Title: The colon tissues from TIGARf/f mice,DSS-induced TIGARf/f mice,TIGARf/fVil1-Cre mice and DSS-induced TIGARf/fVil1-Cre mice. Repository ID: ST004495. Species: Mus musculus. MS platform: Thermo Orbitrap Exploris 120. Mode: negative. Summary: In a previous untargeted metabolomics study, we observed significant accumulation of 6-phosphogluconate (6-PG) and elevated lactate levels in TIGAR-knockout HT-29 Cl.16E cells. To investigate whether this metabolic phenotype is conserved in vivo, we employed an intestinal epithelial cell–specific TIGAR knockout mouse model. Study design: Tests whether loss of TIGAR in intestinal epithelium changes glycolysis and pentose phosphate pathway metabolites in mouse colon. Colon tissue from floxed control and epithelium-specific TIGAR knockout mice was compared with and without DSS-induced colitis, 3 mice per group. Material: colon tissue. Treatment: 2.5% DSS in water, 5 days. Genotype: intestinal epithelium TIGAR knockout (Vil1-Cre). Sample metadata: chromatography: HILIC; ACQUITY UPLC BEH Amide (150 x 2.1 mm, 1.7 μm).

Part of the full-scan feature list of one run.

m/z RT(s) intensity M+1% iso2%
210.931 145 2.0e5 - -
191.984 145 3.5e5 - -
204.000 146 2.1e5 - -
914.589 146 1.6e5 - -
236.971 147 1.4e6 - -
195.933 147 1.8e5 - -
328.104 147 1.8e5 - -
112.986 147 4.5e5 - -
455.316 147 3.8e5 32 -
238.948 147 1.9e5 - -
876.610 148 1.6e5 - -
167.979 149 4.3e5 - -
278.990 149 1.1e6 6 -
251.972 150 1.8e5 - -
291.981 150 4.6e5 - -
268.044 150 3.9e5 - -
194.024 150 2.1e5 - -
411.015 150 1.7e5 - -
215.995 150 8.0e5 - -
265.069 150 3.5e5 - -
297.998 150 3.3e5 - -
281.034 150 2.9e5 - -
276.016 150 2.3e5 - -
168.836 151 7.0e5 - -
80.965 151 4.5e5 - -
287.051 151 4.9e5 - -
170.833 151 1.1e6 - -
172.830 151 5.8e5 - -
875.593 151 1.7e5 - -
120.032 151 3.8e5 - -
136.892 151 2.9e5 - -
140.080 151 1.8e5 - -
873.579 151 1.8e5 63 -
369.054 151 1.7e5 - -
399.980 151 1.6e5 - -
72.993 152 4.9e5 - -
124.007 152 4.9e5 - -
381.009 152 4.8e5 16 -
174.829 152 2.7e5 - -
316.979 152 2.5e5 - -
393.962 152 2.4e5 - -
195.012 152 2.1e5 - -
972.593 152 2.0e5 54 -
398.982 152 1.8e5 - -
134.895 152 9.0e5 - -
80.965 152 6.5e5 - -
852.613 152 5.7e5 49 -
79.957 152 4.7e5 - -
169.878 152 2.3e5 - -
153.982 152 1.3e6 - -
299.006 152 1.2e6 - -
317.977 152 2.7e5 - -
382.091 152 2.2e5 - -
229.930 152 1.9e5 - -
212.023 152 1.9e5 - -
392.964 152 1.6e5 - -
890.591 153 1.0e6 50 -
304.094 153 7.5e5 - -
305.023 153 6.1e5 - -
86.025 153 5.2e5 - -
223.020 153 4.9e5 - -
271.940 153 2.8e5 - -
970.579 153 1.7e5 - -
240.970 153 1.3e6 - -
888.576 153 8.4e5 64 -
387.026 153 3.2e5 - -
463.012 153 3.2e5 - -
238.969 153 2.6e5 - -
283.029 153 2.6e5 - -
247.072 153 2.2e5 - -
246.088 153 1.6e5 - -
892.606 153 9.4e5 52 -
850.594 153 4.2e5 - -
974.609 153 2.2e5 47 -
951.616 153 1.9e5 - -
223.072 153 1.8e5 - -
203.046 153 1.7e5 - -
906.584 153 1.6e5 - -
346.114 153 1.6e5 - -
242.967 153 7.2e5 - -
948.593 153 6.3e5 57 -
894.620 154 3.3e5 42 23
167.878 154 2.7e5 - -
950.609 154 4.0e5 - -
409.110 154 7.9e5 - -
319.053 154 1.9e5 - -
946.579 155 6.2e5 61 -
409.273 155 4.1e5 - -
869.610 156 1.4e6 - -
862.560 156 4.4e5 53 -
826.596 157 4.8e5 - -
96.065 157 2.0e5 - -
867.548 157 5.7e5 62 -
187.134 157 2.9e5 - -
445.113 157 2.4e5 - -
869.563 158 5.0e5 54 -
872.583 158 2.2e5 - -
190.986 158 2.0e5 - -
287.994 158 1.3e6 - -
855.590 158 1.6e5 - -
217.960 158 1.0e6 - -
847.560 158 9.2e5 52 -
201.943 158 8.6e5 - -
171.056 158 7.4e5 - -
849.576 158 7.2e5 - -
851.595 158 6.7e5 - -
85.029 158 5.5e5 - -
206.939 158 5.2e5 - -
227.950 158 4.4e5 - -
219.956 158 3.7e5 - -
157.953 158 3.0e5 - -
208.936 158 3.0e5 - -
162.949 158 1.8e5 - -
210.935 158 1.7e5 - -
112.986 158 4.9e5 - -
172.040 158 3.5e5 - -
174.056 158 1.9e5 - -
928.525 158 1.7e5 44 -
78.919 159 7.4e5 - -
841.536 159 3.6e5 79 -
411.317 159 1.6e5 - -
871.578 159 4.2e5 - -
162.056 159 1.8e5 - -
257.140 159 1.7e5 - -
870.616 159 5.1e5 - -
854.585 160 2.2e5 - -
898.535 160 1.9e5 - -
926.557 160 1.9e5 - -
923.583 160 7.1e5 - -
916.607 160 1.8e5 - -
190.087 160 3.1e5 - -
224.763 160 1.9e5 - -
211.827 160 1.7e5 - -
89.024 160 8.4e5 - -
178.815 160 4.1e5 - -
214.783 160 3.2e5 - -
176.817 160 2.9e5 - -
212.786 160 1.7e5 - -
260.830 160 1.6e5 - -
922.579 161 1.4e6 - -
844.553 161 1.1e6 - -
93.398 161 5.3e5 - -
222.765 161 2.9e5 - -
93.510 161 2.5e5 - -
862.479 161 2.3e5 37 -
998.565 161 2.0e5 62 -
1004.582 161 1.9e5 - -
260.731 161 1.7e5 - -
860.480 161 1.7e5 54 -
215.825 161 1.6e5 - -
234.077 161 1.6e5 - -
816.531 161 8.6e5 - -
925.549 161 3.0e5 - -
216.781 161 3.0e5 - -
213.826 161 2.5e5 - -
920.563 161 2.2e5 - -
218.778 161 1.7e5 - -
172.088 161 3.5e5 - -
180.813 161 2.2e5 - -
262.827 161 1.7e5 - -
116.929 162 1.4e6 - -
839.563 162 9.7e5 - -
71.014 162 7.1e5 - -
938.553 162 1.9e5 - -
266.741 162 1.9e5 - -
828.612 162 1.7e5 48 -
268.739 162 1.6e5 - -
836.545 162 2.5e5 - -
826.560 163 4.1e5 76 -
287.088 163 1.6e5 - -
115.040 163 4.7e5 - -
263.044 163 4.3e5 - -
87.009 163 1.1e6 - -
184.062 163 3.9e5 - -
217.048 163 3.3e5 - -
146.046 163 1.9e5 - -
91.055 163 1.7e5 - -
846.567 164 4.7e5 - -
79.957 164 2.7e5 - -
211.036 164 2.6e5 - -
223.954 164 1.1e6 - -
825.577 164 1.1e6 - -
144.046 164 5.8e5 - -
209.104 164 2.1e5 - -
927.565 165 1.7e5 - -
71.014 165 1.1e6 - -
924.593 165 7.0e5 41 -
818.538 165 5.8e5 - -
228.161 165 2.9e5 - -
815.519 165 2.1e5 - -
800.580 165 1.8e5 - -
255.124 165 1.7e5 - -
845.563 165 1.0e6 - -
269.140 165 2.8e5 - -
93.622 165 2.1e5 - -
812.544 166 9.9e5 50 -
827.599 166 2.7e5 - -
445.114 166 1.6e5 - -
141.067 166 3.5e5 - -
123.056 166 1.7e5 - -
116.929 166 1.4e6 - -
256.997 166 6.7e5 - -
828.570 166 3.5e5 62 -
842.542 167 1.6e5 - -
770.513 167 1.6e5 - -
209.155 167 5.9e5 - -
498.355 167 5.1e5 - -
73.030 167 2.4e5 - -
802.598 167 1.9e5 - -
926.607 167 1.6e5 - -
244.073 168 1.4e6 13 -
817.534 168 7.2e5 - -
202.062 168 3.2e5 - -
790.515 168 2.7e5 - -
240.925 168 2.2e5 - -
797.545 168 4.9e5 48 -
435.288 168 1.7e5 - -
896.563 169 3.4e5 50 -
499.358 169 1.8e5 - -
799.561 169 1.2e6 40 -
898.579 169 7.5e5 50 -
253.145 169 6.0e5 - -
156.103 169 3.2e5 - -
90.731 169 3.0e5 - -
815.563 170 1.5e6 - -
747.517 170 3.7e5 - -
470.323 170 3.7e5 - -
820.598 170 2.2e5 - -
819.549 170 1.1e6 54 -
901.552 170 2.2e5 - -
200.093 170 2.1e5 - -
167.837 170 2.0e5 - -
803.560 170 2.3e5 - -
804.572 170 2.3e5 63 -
746.513 171 6.9e5 - -
205.062 171 3.3e5 - -
786.529 171 3.1e5 - -
776.583 171 1.6e5 - -
894.553 171 1.7e5 62 -
170.046 171 2.3e5 - -
442.291 171 2.1e5 - -
213.052 172 1.0e6 10 -
802.555 172 3.7e5 - -
98.025 172 1.6e5 - -
101.024 172 3.3e5 - -
268.098 172 2.4e5 - -
787.531 172 1.6e5 - -
175.953 172 2.1e5 - -
131.035 173 1.0e6 - -
177.040 173 6.7e5 - -
912.578 173 2.4e5 53 -
722.513 173 5.6e5 - -
409.273 173 5.3e5 17 -
791.519 173 3.5e5 - -
766.512 173 2.9e5 - -
238.948 173 1.9e5 - -
213.017 173 7.4e5 - -
793.534 173 6.9e5 63 -
773.544 173 4.5e5 49 -
772.528 173 3.5e5 - -
215.014 173 2.7e5 - -
771.529 173 2.7e5 - -
764.499 173 1.6e5 - -
149.046 174 6.1e5 - -
848.580 174 3.4e5 - -
216.925 174 2.9e5 - -
776.542 174 2.9e5 51 -
117.019 175 3.2e5 - -
218.922 175 2.6e5 - -
244.965 175 5.3e5 - -
763.533 175 2.8e5 - -
237.950 175 2.7e5 - -
819.594 175 8.0e5 - -
174.992 175 5.1e5 - -
900.592 175 2.9e5 - -
765.503 175 2.1e5 - -
156.991 175 2.0e5 - -
824.581 176 7.1e5 - -
225.951 176 6.7e5 - -
91.055 176 6.1e5 - -
748.527 176 5.4e5 43 -
572.312 176 5.0e5 - -
514.285 176 2.8e5 - -
795.532 176 2.3e5 - -
537.341 176 2.0e5 - -
890.591 177 8.6e5 48 -
762.529 177 6.6e5 - -
792.529 177 6.1e5 - -
821.554 177 3.9e5 70 -
202.026 177 3.7e5 - -
514.365 177 2.6e5 - -
569.265 177 1.6e5 - -
892.606 177 7.8e5 51 -
852.613 177 5.5e5 51 -
120.032 177 4.4e5 - -
218.006 177 1.1e6 - -
873.569 177 2.6e5 - -
875.590 177 1.6e5 - -
163.040 177 7.9e5 12 -
888.577 177 7.0e5 51 -
767.518 177 1.9e5 - -
248.018 177 1.9e5 - -
116.929 178 1.3e6 - -
91.055 178 7.6e5 - -
894.620 178 2.5e5 44 -
850.590 178 3.1e5 - -
569.334 178 1.7e5 - -
764.544 178 5.1e5 - -
872.563 178 3.8e5 - -
950.609 178 2.7e5 - -
869.563 179 5.4e5 - -
849.575 179 5.4e5 - -
871.580 179 3.8e5 - -
842.539 179 3.4e5 - -
851.595 179 4.4e5 - -
948.595 179 3.8e5 45 -
96.065 179 1.8e5 - -
867.548 179 6.8e5 63 -
946.579 179 4.7e5 58 -
826.599 179 4.4e5 59 -
847.559 180 7.1e5 51 -
765.548 180 2.2e5 - -
219.007 180 2.1e5 - -
854.589 180 1.7e5 - -
187.051 180 7.0e5 - -
862.561 180 3.6e5 55 -
473.288 180 2.6e5 - -
869.610 180 1.2e6 - -
160.040 180 1.1e6 - -
451.328 181 6.3e5 24 -
575.312 181 4.0e5 - -
841.535 181 3.9e5 - -
723.516 181 2.7e5 - -
533.253 181 2.2e5 - -
494.335 181 1.4e6 29 8
816.530 181 1.2e6 - -
582.395 181 2.6e5 - -
531.255 181 2.0e5 - -
922.579 181 1.3e6 54 -
93.398 181 5.4e5 - -
203.087 181 2.9e5 - -
93.510 181 2.5e5 - -
998.565 181 2.3e5 53 -
1004.582 181 1.8e5 - -
928.526 181 1.7e5 60 -
870.616 181 4.2e5 33 -
925.549 181 3.6e5 52 -
898.532 181 2.2e5 63 -
814.515 181 2.2e5 - -
938.552 181 2.1e5 52 -
565.322 181 1.7e5 - -
581.392 182 8.5e5 - -
817.534 182 6.2e5 - -
401.087 182 1.1e6 28 -
392.288 182 4.4e5 - -
220.996 182 3.6e5 - -
827.558 182 2.5e5 - -
920.563 182 2.3e5 43 -
368.241 182 1.9e5 - -
197.808 182 2.0e5 - -
828.611 183 1.7e5 51 -
391.285 183 1.4e6 - -
826.559 183 4.7e5 - -
836.545 183 3.1e5 42 -
158.061 183 2.1e5 - -
148.040 183 2.4e5 - -
142.087 183 3.0e5 - -
287.045 183 2.5e5 - -
176.997 183 1.7e5 - -
211.059 184 3.4e5 - -
175.051 184 1.6e5 - -
845.564 184 1.3e6 47 24
818.539 184 8.1e5 - -
924.594 184 8.0e5 45 24
93.622 184 2.6e5 - -
149.987 184 1.7e5 - -
766.544 184 1.7e5 - -
812.544 184 9.6e5 47 -
825.576 184 8.8e5 47 -
927.565 184 1.8e5 57 -
815.518 185 1.9e5 - -
186.077 185 1.7e5 - -
116.929 185 1.3e6 - -
828.571 185 3.3e5 - -
214.033 185 4.0e5 - -
802.598 185 1.9e5 54 -
846.615 185 1.7e5 - -
762.506 186 3.9e5 46 -
772.528 186 3.5e5 - -
790.515 186 3.2e5 - -
799.561 187 1.1e6 46 -
112.040 187 5.6e5 - -
202.018 187 5.6e5 - -
797.545 187 3.9e5 60 -
896.563 187 3.6e5 47 -
738.509 187 2.8e5 41 -
770.512 187 2.2e5 - -
180.016 187 1.6e5 - -
904.525 187 1.6e5 60 -
898.579 187 1.0e6 46 -
